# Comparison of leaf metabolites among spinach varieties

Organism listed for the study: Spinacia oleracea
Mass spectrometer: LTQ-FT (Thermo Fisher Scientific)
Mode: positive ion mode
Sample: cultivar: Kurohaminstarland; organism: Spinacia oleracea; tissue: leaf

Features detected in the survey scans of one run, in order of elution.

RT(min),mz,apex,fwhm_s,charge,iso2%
19.27,1495.705,2.8e4,17,-,-
19.27,359.747,2.4e4,8,-,-
19.31,756.523,3.8e4,11,-,-
19.31,1014.022,3.1e4,8,-,-
19.31,1006.660,3.0e4,6,-,-
19.31,539.623,2.8e4,8,-,-
19.31,500.689,2.5e4,13,-,-
19.31,198.185,1.9e4,33,-,-
19.31,380.024,7.2e3,20,-,-
19.50,236.184,2.7e4,16,-,-
19.61,249.206,1.6e4,14,-,-
19.66,514.744,5.5e3,13,-,-
19.70,224.185,1.7e4,67,-,-
19.70,188.019,6.7e3,27,-,-
19.73,536.270,4.3e4,8,-,-
19.73,1118.721,3.0e4,120,-,-
19.73,376.034,2.7e4,22,1,-
19.73,382.029,9.1e3,48,-,-
19.73,266.228,6.1e3,30,-,-
19.73,818.411,6.1e3,22,-,-
19.76,236.184,2.6e4,10,-,-
19.76,541.280,1.1e4,39,-,-
19.76,540.601,4.3e3,25,-,-
19.83,538.285,4.1e4,9,-,-
19.83,379.038,2.9e4,59,-,-
19.83,609.263,1.3e4,22,-,-
19.83,378.027,1.1e4,50,-,-
19.88,142.097,2.0e4,11,-,-
19.88,810.433,9.5e3,33,-,-
19.88,609.299,7.1e3,32,-,-
19.88,195.087,6.1e3,16,-,-
19.92,267.236,6.3e3,22,-,-
19.99,380.023,5.1e3,43,-,-
20.03,401.621,2.7e4,11,-,-
20.03,249.206,1.6e4,38,-,-
20.03,198.185,1.3e4,40,-,-
20.06,441.602,4.3e4,9,-,-
20.06,431.191,3.9e4,11,-,-
20.06,142.097,2.1e4,11,-,-
20.06,224.185,1.7e4,18,-,-
